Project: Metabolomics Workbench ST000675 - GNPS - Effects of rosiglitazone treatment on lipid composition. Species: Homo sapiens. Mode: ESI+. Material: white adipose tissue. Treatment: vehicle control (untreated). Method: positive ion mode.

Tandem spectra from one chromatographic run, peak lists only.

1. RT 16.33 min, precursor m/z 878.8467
<Mz>576.5042 577.5150 578.5204 579.5273 580.5330 603.5308 604.5375 605.5449 861.7759</Mz>
<intensity>39 687 706 999 25 109 374 861 45</intensity>

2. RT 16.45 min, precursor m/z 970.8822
<Mz>88.1133 621.2949 827.7070 845.5494 854.7342 885.7662 905.6400 910.7830 935.6978 970.8765</Mz>
<intensity>112 25 13 56 12 14 26 12 19 999</intensity>

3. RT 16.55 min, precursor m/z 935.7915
<Mz>605.5533 635.5810 636.5944 653.5496 662.6157 750.4343 850.6913 853.7219 877.7238 935.7987</Mz>
<intensity>6 8 10 8 5 5 7 101 41 999</intensity>

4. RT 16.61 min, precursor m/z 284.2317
<Mz>88.1133 161.0928 163.9689 179.9976 225.1610 239.1499 249.1866 267.1480 267.1942 284.2305</Mz>
<intensity>999 117 118 115 143 132 265 192 331 694</intensity>

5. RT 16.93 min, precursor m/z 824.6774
<Mz>523.4699 524.4744 525.4841 549.4914 550.4888 551.4963 553.5237 578.5215 579.5226 824.6821</Mz>
<intensity>95 155 145 67 260 775 58 37 177 999</intensity>

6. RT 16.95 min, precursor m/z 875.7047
<Mz>575.5015 576.5048 577.5171 578.5193 601.5175 602.5214 603.5333 604.5375 858.7609 875.7085</Mz>
<intensity>565 999 390 730 452 902 79 159 156 254</intensity>

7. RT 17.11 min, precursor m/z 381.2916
<Mz>88.1138 102.1284 218.9584 260.9569 280.0926 320.9476 320.9969 321.0285 321.2113 381.2966</Mz>
<intensity>48 39 25 45 36 31 38 31 31 999</intensity>

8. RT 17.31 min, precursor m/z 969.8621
<Mz>59.0652 88.1139 853.7156 884.7677 884.7959 909.7894 911.7965 969.8573</Mz>
<intensity>5 32 70 206 48 65 29 999</intensity>

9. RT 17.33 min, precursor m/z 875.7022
<Mz>575.5021 576.5061 577.5187 578.5207 601.5181 602.5213 603.5336 604.5367 858.7628 875.7114</Mz>
<intensity>591 999 416 714 435 888 93 158 173 293</intensity>

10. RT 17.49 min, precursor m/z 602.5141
<Mz>88.1133 537.2402 602.5202</Mz>
<intensity>308 9 999</intensity>

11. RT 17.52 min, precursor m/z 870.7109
<Mz>261.2189 263.2376 549.4835 571.4587 571.4814 573.4866 575.5034 597.4905 599.5016 853.7257</Mz>
<intensity>49 40 48 123 92 999 504 421 606 473</intensity>

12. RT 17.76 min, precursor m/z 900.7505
<Mz>599.5031 600.5031 601.5174 602.5186 603.5344 865.7736 883.7731</Mz>
<intensity>38 24 999 32 509 23 145</intensity>

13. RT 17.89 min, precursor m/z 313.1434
<Mz>91.0554 121.0327 149.0222 164.9209 205.0819 205.0918 296.2227</Mz>
<intensity>838 57 999 110 311 49 30</intensity>

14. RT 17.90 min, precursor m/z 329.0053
<Mz>98.9846 164.9164 174.9859 174.9974 176.9879 250.9982 252.9913 253.0055 292.8642 329.0078</Mz>
<intensity>999 204 120 216 302 425 260 181 124 980</intensity>

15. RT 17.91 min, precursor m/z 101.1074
<Mz>55.0565 56.0620 59.0640 60.0448 84.0919 101.1093</Mz>
<intensity>90 147 316 29 51 999</intensity>

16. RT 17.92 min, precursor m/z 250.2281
<Mz>84.0824 123.0807 124.0872 125.1065 166.1326 167.1508 208.1824 215.1293 233.1327 250.2265</Mz>
<intensity>75 73 439 45 569 60 559 60 53 999</intensity>

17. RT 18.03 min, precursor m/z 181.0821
<Mz>54.9884 98.9761 140.0027 181.0838</Mz>
<intensity>126 999 227 348</intensity>

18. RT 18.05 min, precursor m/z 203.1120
<Mz>82.9980 101.0092 124.9866 128.9472 143.0217 143.0567 161.0674 168.1125 186.1147 203.1151</Mz>
<intensity>999 759 82 55 845 962 62 63 100 104</intensity>

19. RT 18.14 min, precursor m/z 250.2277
<Mz>84.0841 100.1110 124.0849 164.1174 166.1338 167.1550 208.1794 209.0504 215.1344 250.2256</Mz>
<intensity>32 28 242 36 458 23 474 23 29 999</intensity>

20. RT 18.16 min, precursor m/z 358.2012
<Mz>98.9766 152.0610 165.0673 167.0849 229.0348 247.0546 256.9643 265.0671 341.0933 358.2034</Mz>
<intensity>34 37 36 40 65 47 468 28 999 111</intensity>

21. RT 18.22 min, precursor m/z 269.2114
<Mz>143.1565 144.1554 168.0662 168.1577 173.1269 208.9730 227.1032 227.1339 251.1979 252.1580</Mz>
<intensity>436 437 999 382 332 304 338 549 844 467</intensity>

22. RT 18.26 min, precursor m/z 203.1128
<Mz>82.9991 101.0095 102.9527 125.9817 128.9535 143.0405 143.0539 161.0644 186.1103 203.1091</Mz>
<intensity>999 857 62 137 173 291 656 155 83 260</intensity>

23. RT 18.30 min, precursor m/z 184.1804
<Mz>59.0607 82.9978 84.0835 101.0077 101.1097 101.9556 124.0240 124.0353 143.0548 143.0629</Mz>
<intensity>46 999 27 516 273 210 655 99 343 71</intensity>

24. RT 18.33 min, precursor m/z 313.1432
<Mz>65.0444 91.0569 121.0279 149.0229 205.0819 205.0917 239.0709 253.0589 313.1401</Mz>
<intensity>67 933 46 999 119 134 64 22 360</intensity>

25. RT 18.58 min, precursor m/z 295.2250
<Mz>123.0777 158.0547 166.0870 199.0236 217.0394 251.0179 253.1523 277.2086 278.1416 278.1746</Mz>
<intensity>314 276 567 576 324 299 999 627 262 262</intensity>

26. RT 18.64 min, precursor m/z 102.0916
<Mz>58.0672 60.0474 60.0835 60.0920 72.0881 74.0977 102.0932</Mz>
<intensity>48 999 125 32 24 79 966</intensity>

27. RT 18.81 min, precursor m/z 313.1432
<Mz>91.0551 149.0221 205.0864 239.0655 313.1433</Mz>
<intensity>813 999 335 52 555</intensity>

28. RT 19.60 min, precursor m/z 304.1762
<Mz>104.9948 113.0608 262.9799 262.9928 287.1550 304.1754</Mz>
<intensity>67 999 344 53 138 713</intensity>
